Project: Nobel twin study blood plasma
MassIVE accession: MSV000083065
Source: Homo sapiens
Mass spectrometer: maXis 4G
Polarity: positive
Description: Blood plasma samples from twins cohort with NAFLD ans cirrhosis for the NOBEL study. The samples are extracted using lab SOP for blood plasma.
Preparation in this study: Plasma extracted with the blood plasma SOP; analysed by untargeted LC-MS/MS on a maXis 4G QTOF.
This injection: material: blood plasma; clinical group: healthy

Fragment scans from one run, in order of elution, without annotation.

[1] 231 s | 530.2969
strong (>30%): 127.0863 229.1534 530.2967
medium (5-30%): 102.0526 130.1006 155.0802 156.0877 184.1169 184.1577 189.0084 209.1015 215.1390 216.9645 217.1314 229.1190 270.1039 277.0363 285.1342 309.9594 310.9530 329.0547 404.1308 435.1650 448.9923 459.0837 471.0386 492.9283 527.8958

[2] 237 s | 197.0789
strong (>30%): 197.0797
medium (5-30%): 109.0968 123.0813 128.9878 133.0506 140.9008 163.0226 172.9500 172.9802 174.9926 186.2072 188.1370 189.0472
weak (<5%): 86.0932 129.9674 133.9810 173.0472

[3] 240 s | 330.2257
strong (>30%): 101.0515 116.0235 147.1126 159.0038 168.2037 169.1028 172.0752 185.0517 191.0918 201.0843 203.1172 212.0952 213.0863 227.1128 255.1084 281.0779 285.2245 286.1534 288.8559 295.1977 301.1273 315.1192 330.2246
medium (5-30%): 123.1194 125.0970 189.0806 242.9612 260.1550

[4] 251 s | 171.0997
strong (>30%): 171.0998
medium (5-30%): 83.0883 84.9602 88.9532 95.0875 105.0692 119.0498 124.0287 134.1024 140.9499 145.0636 152.9475 153.1227 164.9955

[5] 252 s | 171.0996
strong (>30%): 171.0999
medium (5-30%): 79.0231 97.9791 113.9401 115.0738 116.0061 119.0539 130.0659 131.9258 135.1143 139.0186 141.0340 148.0207 149.9365 152.0224 152.0435 154.0821 155.1471 161.1177
weak (<5%): 130.0227 153.0534

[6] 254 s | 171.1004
strong (>30%): 171.0991
medium (5-30%): 83.0841 84.9617 88.9516 107.0133 130.0596 134.1020 146.9956 148.0172 157.0695 164.9926 165.0185 167.9533
weak (<5%): 116.9683 145.0683 160.0551

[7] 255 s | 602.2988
strong (>30%): 138.0568 168.0662 204.0860 255.1171 301.1579
medium (5-30%): 93.0443 126.0538 132.0865 146.1053 186.0823 222.0648 222.1040 227.1145 229.9790 239.1728 277.0786 283.1091 283.9053 285.1237 301.1253 359.2570 411.1252 463.0224 533.5402 542.0132 557.7878 580.5501 595.2587

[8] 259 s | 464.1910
strong (>30%): 203.0686 288.1602 464.1945
medium (5-30%): 137.0594 160.0521 289.1652
weak (<5%): 86.0970 130.0602 138.0643 145.0991 157.0994 171.0432 171.1049 188.0502 189.0534 201.1315 204.0728 214.1632 236.1013 237.1434 251.1901 270.0763 287.1263 290.1649 297.1205 411.1734 412.2840 430.2866

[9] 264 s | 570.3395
strong (>30%): 184.0741 570.3337
medium (5-30%): 86.0971 104.1067 121.9790 185.0758 187.0244 221.1202 227.1210 270.9529 275.0388 277.0041 291.0856 315.9914 396.2747 412.2089 444.1197 510.6952 516.3094 519.4862 534.3146 552.3361 553.3365
weak (<5%): 160.0824 184.1162 193.0611 201.0858 393.0953

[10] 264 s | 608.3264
strong (>30%): 86.0987 184.0700 608.3209
medium (5-30%): 80.9481 90.0524 107.0485 124.9976 126.0963 148.0568 157.1313 189.1647 194.9971 197.0927 239.1185 257.0275 258.1083 264.1026 278.1868 280.9983 355.1779 361.0689 397.1340 528.3605 557.2870 563.8192 572.2958 592.3090 604.8110

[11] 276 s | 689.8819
strong (>30%): 120.0789 129.1027 173.1306 201.1248 217.1385
medium (5-30%): 84.0434 84.0842 102.0556 186.1263 200.1370 211.1410 227.1028 245.1184 256.9958 257.1619 314.9417 344.1948 405.7213 486.0365 503.2852 515.2994 584.3254 604.6065 656.5341 657.0375 677.9805 678.3531 689.8791

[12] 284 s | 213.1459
strong (>30%): 213.1475
medium (5-30%): 83.0129 98.9834 111.0844 125.9910 127.0928 131.9283 137.0965 138.0554 143.9920 149.9371 159.9706 172.0247 174.0071 195.1155 205.1010

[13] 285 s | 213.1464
strong (>30%): 213.1467
medium (5-30%): 79.0557 84.9584 95.0171 129.0660 131.9310 145.0987 147.9522 147.9836 149.1260 149.9333 166.9760 169.0988 195.0341 207.0329 211.0120
weak (<5%): 166.1260

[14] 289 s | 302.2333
strong (>30%): 85.0296 302.2345
medium (5-30%): 143.0876 159.1394 165.0934 174.0986 177.0725 196.0907 259.2120 262.1278 277.0964
weak (<5%): 124.1205 138.9895 140.0720 164.0702 174.9722 198.0932 214.9845 215.0347 215.0850 216.0514 237.1525 243.1498 257.9755 264.0303 267.0521 269.1890 279.0576

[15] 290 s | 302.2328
strong (>30%): 85.0282 302.2355
medium (5-30%): 80.0557 113.0580 119.0545 119.0862 123.1160 144.1000 147.0771 151.0772 151.1201 160.1221 167.0652 173.0168 174.0779 185.9248 190.9625 201.0533 212.8768 235.0481 243.1619 245.0507 249.0776 252.0089 256.0184 259.0887 265.0386 265.1913

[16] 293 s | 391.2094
strong (>30%): 391.2150
medium (5-30%): 79.0526 93.0691 110.0695 120.0812 122.0736 129.0692 147.0472 148.9432 152.0277 159.0851 169.0534 175.0775 177.0853 182.0754 191.0808 196.0914 207.0839 219.1006 230.1113 312.1027 332.0854 332.9968 337.9624 348.1671 366.9542 373.2029 377.1565

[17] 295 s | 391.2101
strong (>30%): 389.1935 391.2123
medium (5-30%): 107.0483 119.0609 127.0748 135.0854 138.0663 169.1029 185.1296 238.9552 243.0886 245.1269 277.1380 279.1608 283.0607 285.1151 285.1862 286.8521 287.0114 288.1927 292.9393 293.9702 301.1556 312.1537 355.2651 357.2109 372.2906 389.2373

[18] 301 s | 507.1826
strong (>30%): 113.9608 136.9216 154.9334 232.9960 253.1964 274.1815 327.1642 343.1287 344.1503 345.1721 425.1309 443.1469 444.1462 466.1606 484.1738
medium (5-30%): 98.9872 193.9228 202.1074 205.1242 229.9411 234.9462 243.2102 252.9588 346.1739 407.1130 459.1117 461.1123 464.1136

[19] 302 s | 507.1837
strong (>30%): 172.9419 407.1178 443.1422 466.1539
medium (5-30%): 136.9182 154.9279 211.9226 229.9433 234.9463 253.1926 270.2040 271.2120 293.0822 343.1370 344.1448 345.1681 412.2915 425.1313 426.1338 441.0978 444.1450 445.1329 459.1175 464.0750 472.1479 484.1658 485.1728 502.1797

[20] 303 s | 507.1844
strong (>30%): 113.9625 441.1026 443.1411 444.1375 459.1150
medium (5-30%): 104.1086 136.9227 154.9334 154.9906 159.1161 172.9439 177.9494 193.9225 195.9629 211.9349 255.1910 309.1514 310.2210 343.1366 363.1880 381.1918 407.1130 425.1292 466.1557 467.1635 485.1679 486.1679 505.2063

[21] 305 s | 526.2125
strong (>30%): 443.1401
medium (5-30%): 114.9616 136.9198 154.9308 172.9465 177.9506 195.9597 213.9669 232.9562 232.9769 253.9548 255.2147 269.1901 307.1129 327.1607 337.2417 345.1724 381.2669 407.1203 425.1265 430.3120 442.1129 461.1471 466.1620 478.3213 484.1772 485.1606 502.1879

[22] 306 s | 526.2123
strong (>30%): 443.1429 444.1471
medium (5-30%): 97.0630 102.0854 136.9210 156.0753 169.0909 177.9490 247.0841 277.1391 309.1580 327.1683 337.1308 343.1274 345.1741 355.2764 363.1843 407.1166 425.1291 431.1202 443.0945 461.1406 484.1715 502.1765 502.2082 503.1796 523.2863 524.2062

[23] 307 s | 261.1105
strong (>30%): 261.1114
medium (5-30%): 109.0590 127.0620 137.8628 140.0799 167.1381 197.0732 203.1111 214.2188 219.0644 232.0689 238.0306 239.1049

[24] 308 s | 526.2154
strong (>30%): 154.9336 443.1388
medium (5-30%): 136.9232 139.0413 151.1099 156.0748 177.9439 202.0552 237.9509 238.9603 253.9746 345.1752 351.1675 364.1921 367.2049 407.1214 407.1414 414.3064 425.1294 438.2227 444.1417 483.1761 485.1880 486.1577 501.1899 502.1808 503.1842 507.1944

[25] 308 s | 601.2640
strong (>30%): 184.0741 299.1436 300.1413
medium (5-30%): 129.1004 135.1153 142.9397 153.9504 167.1190 173.0128 215.1228 234.0798 271.2051 271.2377 282.9026 285.1339 286.1187 297.1242 303.1418 310.9987 337.8162 461.4014 476.1334 478.2025 510.2597 516.8713 543.2155 564.3175 598.3207

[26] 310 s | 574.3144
strong (>30%): 184.0721 574.3195
medium (5-30%): 104.1031 105.1122 111.0755 123.1220 135.0816 147.1158 151.0625 167.0731 167.0930 177.0620 190.0916 237.9256 244.9712 301.0594 324.2700 345.1183 363.1938 448.9656 480.0034 485.1710 511.0175 519.2776 544.7686 555.1979 556.3267 558.3230

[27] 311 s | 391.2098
strong (>30%): 391.2049
medium (5-30%): 93.0690 97.0108 99.0452 125.0633 133.0668 149.0186 167.1071 179.1056 182.9722 184.9911 185.0774 195.0191 207.1136 212.9285 213.1693 215.1073 219.0533 228.1302 235.0979 244.0910 256.1595 265.9805 287.1591 341.2035 347.8299 378.1430 389.1939

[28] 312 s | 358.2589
strong (>30%): 358.2548
medium (5-30%): 81.0708 84.0487 95.0871 100.9908 104.1087 107.0530 107.0862 113.0580 117.0675 119.0838 121.1005 122.0564 131.0836 137.0970 137.1308 156.0791 169.1253 181.1089 202.9978 209.0742 215.1608 228.9427 262.1188 279.2256 282.1606 320.0396 327.0131

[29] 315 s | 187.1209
strong (>30%): 84.9606 187.1224
medium (5-30%): 93.0735 97.0984 100.9340 100.9891 103.0561 117.9544 119.9787 120.0319 125.9850 131.9723 143.9961 144.9919 146.9606 146.9879 148.0865 152.1122 152.9697 162.0069 162.9995 163.0993 163.1165 164.1181 165.0736 181.1250

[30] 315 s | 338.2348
strong (>30%): 301.2182 338.2327
medium (5-30%): 83.0483 86.0983 100.0841 103.0389 104.1073 115.0390 119.0476 131.0862 135.1166 141.0182 147.1181 157.0423 183.0558 189.0912 197.0214 224.1322 230.0666 235.0500 260.1737 273.2114 292.2556 306.8717 315.1053 316.2234 331.2186 336.1856

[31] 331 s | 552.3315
strong (>30%): 184.0732 534.3262 552.3331
medium (5-30%): 86.0967 103.0665 104.1082 121.1025 125.0001 135.1106 153.0511 166.1305 174.1410 176.9091 183.0768 184.0344 185.0770 203.8605 219.0289 296.0341 305.1844 317.0219 384.9178 453.2536 454.2850 470.9259 507.4987 540.7951 546.1788

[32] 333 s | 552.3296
strong (>30%): 104.1060 124.9999 184.0735 552.3339
medium (5-30%): 86.0976 173.0813 185.0742 189.0070 258.1144 267.8694 269.1713 355.2517 452.2325 473.2733 534.3260 535.3325
weak (<5%): 110.9378 141.0172 163.0152 166.9491 169.1158 196.9718 381.1842 458.3307 507.4861 516.0693 517.3051 549.2229

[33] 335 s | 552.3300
strong (>30%): 104.1069 184.0739 552.3342
medium (5-30%): 115.9638 124.9989 166.0614 258.1078 299.1993 412.2009 413.2097 432.9747 454.2838 455.2815 516.3117 537.1257 550.5080
weak (<5%): 85.0679 142.9336 153.0902 174.1430 338.1684 342.9234 352.9454 374.2971 439.2735 477.9520 498.9890 534.3226

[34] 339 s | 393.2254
strong (>30%): 393.2252
medium (5-30%): 79.0548 85.0242 101.0252 107.0869 111.0487 139.0797 143.0854 176.1142 205.0882 252.1924 293.7555 299.1450 313.1014 375.2295 377.1653 381.3110 384.3861 391.2068
weak (<5%): 107.0495 112.9924 141.0732 148.0784 154.9673 175.1432 209.1337 289.1439 330.9512

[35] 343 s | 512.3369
strong (>30%): 184.0722
medium (5-30%): 76.0376 93.0705 95.0847 104.1054 107.0846 136.9505 145.0990 157.1041 174.0881 186.0843 196.1431 201.1660 211.1977 213.1644 215.1074 215.1817 247.0952 308.8660 310.9167 311.2618 317.2462 338.6668 339.1969 345.2731 485.3032 494.2366 512.3327

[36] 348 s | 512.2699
strong (>30%): 104.1055 184.0730
medium (5-30%): 79.0557 85.0245 86.0988 124.9984 129.1051 131.0842 133.1056 158.0762 169.1077 179.0424 185.0782 211.1472 229.1591 339.2674 350.7301 395.9551 414.3004 415.0860 419.2373 435.1992 443.2271 455.7638 456.2504 457.2258 491.2957 510.3282

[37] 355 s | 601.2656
strong (>30%): 184.0740 299.1405 300.1442
medium (5-30%): 104.1052 211.1225 239.1150 243.1101 255.1569 256.1155 271.1447 285.1252 301.1274 301.1518 303.1289 314.1814 327.2068 407.3339 429.2910 566.3336 584.3353 599.3219 601.2700
weak (<5%): 168.0997 193.0299 226.0858 272.1432 280.8944 436.2493

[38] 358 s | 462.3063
strong (>30%): 268.2650 286.2741
medium (5-30%): 95.0837 198.1858 226.2511 269.2640 287.2760 288.2812 409.1775 446.2594
weak (<5%): 97.8935 111.1172 111.9839 113.0230 195.0582 212.2058 216.1167 227.2774 231.0984 245.0831 263.0681 270.2769 280.9406 290.1334 333.0415 383.0800 409.0511 444.2931

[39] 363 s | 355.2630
strong (>30%): 355.2648
medium (5-30%): 95.0515 101.0605 105.0694 121.0936 137.0967 139.0766 143.0921 149.0962 161.1279 170.1049 171.1179 173.1324 179.1120 184.0738 187.0673 199.1529 201.1617 202.1038 209.1272 213.1628 225.0858 229.1550 236.1381 270.0204 298.0985 308.1638 317.2166

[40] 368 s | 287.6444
strong (>30%): 81.0692 104.1060 131.0855 135.8711 136.9292 154.9431 162.9480 163.0102 180.9559 184.0748 188.9327 196.9517 198.9690 240.1004 278.1353 279.1457
medium (5-30%): 93.0732 99.0474 112.9899 115.0748 118.9179 147.1137 156.0955 173.1000 190.8998 201.0852 202.0528 269.1191

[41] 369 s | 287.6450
strong (>30%): 84.0795 86.0974 104.1078 107.0825 111.0416 118.9174 119.0878 130.9975 137.1351 162.9428 166.0607 167.0261 169.0018 180.9586 184.0710 185.0751 188.1440 193.9381 196.9766 211.9784 226.1616 229.1627 230.0659 230.9676 240.0965 243.0866 247.1059 279.1447

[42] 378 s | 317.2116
strong (>30%): 159.0795 299.2033 317.2088
medium (5-30%): 91.0554 99.0819 109.0654 111.0811 119.0458 127.0807 128.0612 129.0770 141.0698 148.0807 173.0963 183.1129 185.0957 201.1288 203.1074 207.1016 208.1043 235.1559 239.1681 253.1931 267.0868 281.1933 300.2110 302.1322 315.2017

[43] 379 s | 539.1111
strong (>30%): 539.1130
medium (5-30%): 104.1082 184.0732 422.0823 450.0841 481.1053 518.3234 519.3309
weak (<5%): 209.1170 252.1237 356.1432 359.1592 362.0504 383.2538 390.0683 394.0931 399.0811 420.0795 421.0861 451.0918 452.0940 480.0814 480.1031 482.0944 483.1022 520.3415 521.3461 537.0923

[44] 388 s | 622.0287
strong (>30%): 622.0293
medium (5-30%): 269.9336 287.9437 540.0057
weak (<5%): 184.0732 191.9593 210.9190 226.9780 228.9070 229.9865 243.9373 254.9216 267.9395 285.2245 286.1426 289.9474 290.9293 331.9529 351.9482 359.2598 360.2619 361.2772 393.9675 396.9746 455.9810 475.9951 477.9912 558.0212

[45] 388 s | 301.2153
strong (>30%): 105.0677 119.0906 123.1179 133.1003 184.0706 283.2031 301.2158
medium (5-30%): 86.0976 93.0709 117.0708 118.9201 131.0852 133.0634 136.9310 141.0702 143.0854 164.0567 171.1186 177.0936 185.1374 198.9669 199.1072 215.0902 227.0005 240.1036 253.1095 283.1496 291.7732

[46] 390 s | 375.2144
strong (>30%): 375.2171
medium (5-30%): 91.0577 94.0286 97.0682 133.1021 141.0638 144.0928 145.1031 147.1163 157.0640 159.0813 167.0865 177.1225 183.0802 185.0971 187.0834 199.0648 209.0801 223.1443 251.0544 262.2168 262.2552 279.1738 309.1442 313.2312 339.2097 344.7103 373.2315

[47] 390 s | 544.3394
strong (>30%): 104.1052 184.0758 544.3434
medium (5-30%): 105.0697 119.0888 121.1000 124.9970 143.0877 158.9106 173.0221 177.0491 187.1419 222.0410 227.1397 247.1174 253.0709 286.1664 289.0404 374.2875 385.2830 413.2909 433.1824 494.3550 524.3545 525.3292 530.2969 542.1044 542.3491

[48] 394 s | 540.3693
strong (>30%): 104.1077 184.0718 540.3712
medium (5-30%): 77.0171 113.0594 120.0567 124.9990 138.0534 185.0797 187.1066 206.0201 207.0335 219.1697 367.2859 385.2715 402.2916 425.2115 477.2974 495.7397 526.3200 538.3813
weak (<5%): 81.9982 166.0600 302.2597 329.9723 339.3013 373.1429 510.3496

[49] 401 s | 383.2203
strong (>30%): 383.2216
medium (5-30%): 100.0783 108.0502 115.0947 119.0864 135.0856 141.0739 141.1244 143.1136 147.1211 175.0168 193.1008 206.0822 213.0933 240.1029 241.1162 251.1662 252.0796 261.1859 271.1701 282.9322 308.1811 359.2202 363.1937 365.2075 366.1157 381.2052 381.2597

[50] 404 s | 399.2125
strong (>30%): 399.2142
medium (5-30%): 81.0701 105.0537 105.0707 107.0916 108.0917 130.0676 137.0429 145.0508 155.0873 161.0956 177.0862 184.0717 187.1450 224.9332 234.1889 247.0624 260.9776 265.1917 295.2274 319.2092 335.0042 338.2545 347.1935 347.2126 365.9059 379.0854 397.2498

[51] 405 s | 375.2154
strong (>30%): 375.2118
medium (5-30%): 81.0687 105.0703 119.0850 134.1065 135.0518 161.1364 163.0783 170.1515 185.0979 195.1150 197.0505 204.0014 213.1022 228.0949 281.2565 293.2057 357.1857 357.2154 357.2829 373.2021
weak (<5%): 129.0733 173.0793 181.0229 190.1672 231.0824 317.1443 325.2209
